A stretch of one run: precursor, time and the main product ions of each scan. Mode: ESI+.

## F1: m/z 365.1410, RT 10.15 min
Ion m/z,I(rel)
90.978,17.0
158.963,16.2
159.000,1.2
161.020,2.1
184.889,1.5
226.952,22.5
227.954,1.4
243.105,1.4
363.247,1.1
365.137,100.0

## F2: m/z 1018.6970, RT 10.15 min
Ion m/z,I(rel)
158.965,8.0
226.953,30.8
337.107,4.7
362.924,8.7
988.647,6.6
989.185,5.5
994.667,5.1
1015.703,5.9
1016.228,4.8
1018.694,100.0

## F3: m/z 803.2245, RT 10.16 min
Ion m/z,I(rel)
226.952,33.5
362.930,7.5
430.920,16.0
498.908,15.1
783.528,8.2
783.881,16.9
784.217,7.5
800.889,5.4
801.571,6.4
803.219,100.0

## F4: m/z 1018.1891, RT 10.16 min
Ion m/z,I(rel)
200.955,6.8
226.951,26.6
362.929,10.1
989.657,6.2
994.683,7.8
995.182,10.0
1015.223,8.1
1015.770,6.2
1016.214,7.4
1018.184,100.0

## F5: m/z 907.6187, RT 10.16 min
Ion m/z,I(rel)
158.964,22.1
226.952,100.0
362.924,30.5
430.914,29.4
634.871,24.1
702.871,13.8
770.840,14.3
904.625,10.6
905.639,10.6
907.624,62.3

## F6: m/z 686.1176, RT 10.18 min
Ion m/z,I(rel)
87.044,4.8
215.144,6.5
216.920,5.4
226.952,14.2
364.268,5.8
667.780,7.2
683.439,9.2
684.214,5.6
684.446,10.2
686.125,100.0

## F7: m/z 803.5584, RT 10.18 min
Ion m/z,I(rel)
158.964,20.0
226.952,72.4
362.924,15.7
430.915,22.7
498.901,18.0
783.539,15.1
783.889,20.3
801.573,11.0
801.905,11.1
803.558,100.0

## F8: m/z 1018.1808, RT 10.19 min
Ion m/z,I(rel)
226.951,15.3
362.924,4.1
989.177,5.1
994.678,5.0
995.185,3.8
995.683,3.7
1015.216,8.1
1015.707,7.4
1016.241,4.8
1018.185,100.0

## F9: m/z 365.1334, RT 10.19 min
Ion m/z,I(rel)
90.976,13.6
158.964,9.9
226.952,13.5
227.950,1.1
240.237,1.1
243.099,1.7
318.266,1.1
363.180,1.0
363.240,4.6
365.135,100.0

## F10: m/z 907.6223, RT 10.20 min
Ion m/z,I(rel)
158.964,25.3
226.951,73.0
362.932,35.8
430.910,22.7
498.904,12.5
634.880,42.7
770.855,16.1
885.125,10.9
904.630,11.8
907.616,100.0

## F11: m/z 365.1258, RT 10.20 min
Ion m/z,I(rel)
90.976,68.2
158.964,91.7
161.020,5.2
226.915,8.7
226.950,100.0
227.960,5.7
228.960,6.8
243.100,7.4
298.968,12.0
363.249,9.7

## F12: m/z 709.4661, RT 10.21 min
Ion m/z,I(rel)
226.951,35.7
365.135,39.1
686.110,27.5
686.452,51.4
686.804,89.9
687.138,100.0
687.473,44.0
688.152,19.2
705.475,16.9
706.131,20.1

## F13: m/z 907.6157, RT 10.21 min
Ion m/z,I(rel)
158.964,28.1
226.951,100.0
294.935,16.7
430.914,28.1
634.870,36.9
770.860,20.6
872.576,15.0
885.108,27.1
903.630,14.3
907.620,85.0

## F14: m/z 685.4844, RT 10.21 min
Ion m/z,I(rel)
87.047,100.0
90.976,56.7
186.122,61.8
226.950,98.9
229.138,48.4
243.945,51.5
287.185,50.5
676.877,51.5
681.815,50.5
683.945,56.7

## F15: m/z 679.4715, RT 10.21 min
Ion m/z,I(rel)
226.952,34.5
337.102,50.1
338.107,19.7
365.135,100.0
366.141,16.4
675.965,16.7
676.436,14.9
676.785,29.2
677.120,20.4
677.412,68.2

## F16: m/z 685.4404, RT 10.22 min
Ion m/z,I(rel)
226.951,8.0
248.165,6.4
302.212,3.5
315.205,4.7
429.278,6.7
505.345,3.5
671.122,6.3
679.454,3.8
682.130,4.0
685.436,100.0

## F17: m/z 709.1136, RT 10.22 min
Ion m/z,I(rel)
226.952,40.2
365.138,33.8
686.119,35.3
686.454,44.3
686.806,80.8
687.130,100.0
687.466,46.2
705.804,20.6
706.147,18.9
707.474,16.8

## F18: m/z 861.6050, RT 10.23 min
Ion m/z,I(rel)
158.969,11.3
201.077,9.4
226.953,40.1
352.796,9.4
802.525,12.6
841.591,18.3
858.579,14.3
859.621,9.6
859.917,11.9
861.595,100.0

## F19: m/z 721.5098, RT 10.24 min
Ion m/z,I(rel)
158.962,4.9
226.952,18.2
243.945,4.2
337.104,3.3
430.915,3.5
447.902,8.0
663.462,5.1
685.436,100.0
686.437,15.3
721.510,25.5

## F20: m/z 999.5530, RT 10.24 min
Ion m/z,I(rel)
226.951,5.9
337.105,100.0
338.108,19.5
339.108,2.8
362.922,2.6
685.436,20.5
686.435,6.3
999.554,2.4

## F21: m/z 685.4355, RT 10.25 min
Ion m/z,I(rel)
685.153,0.5
685.279,0.9
685.435,100.0

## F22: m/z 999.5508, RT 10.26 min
Ion m/z,I(rel)
226.950,2.8
337.104,100.0
338.109,13.2
339.112,2.5
685.434,18.4
686.440,7.8
687.435,2.6

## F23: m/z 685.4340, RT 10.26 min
Ion m/z,I(rel)
685.434,100.0

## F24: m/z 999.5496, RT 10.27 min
Ion m/z,I(rel)
337.103,100.0
338.107,15.9
685.435,19.9
686.436,5.1
999.547,2.2

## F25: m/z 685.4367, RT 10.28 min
Ion m/z,I(rel)
685.254,0.6
685.436,100.0

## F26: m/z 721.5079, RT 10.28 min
Ion m/z,I(rel)
226.954,4.6
495.270,3.5
551.330,2.7
663.457,4.8
685.437,100.0
686.438,11.7
721.506,12.0

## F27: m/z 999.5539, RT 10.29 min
Ion m/z,I(rel)
226.950,2.8
337.105,100.0
338.109,18.9
339.111,3.4
685.434,19.0
686.442,7.3
687.443,2.7

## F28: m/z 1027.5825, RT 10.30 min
Ion m/z,I(rel)
158.961,2.3
216.926,2.8
226.952,12.7
265.965,2.1
365.135,100.0
366.139,20.1
685.435,10.0
686.434,3.3
687.423,2.2
1025.675,8.7

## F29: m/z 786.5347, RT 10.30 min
Ion m/z,I(rel)
123.092,13.9
124.087,100.0
226.952,27.2
782.530,10.4
782.888,9.2
783.535,45.1
783.867,73.4
784.210,47.6
784.536,17.0
786.524,21.8

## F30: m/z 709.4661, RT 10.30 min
Ion m/z,I(rel)
365.141,22.4
686.142,18.6
686.446,17.1
686.807,65.4
687.146,100.0
687.474,35.4
687.809,25.6
705.807,28.7
706.147,36.5
706.478,41.5

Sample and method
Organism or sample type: Homo sapiens
Acquired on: maXis
Material: feces
Dataset: Danone fermentation study
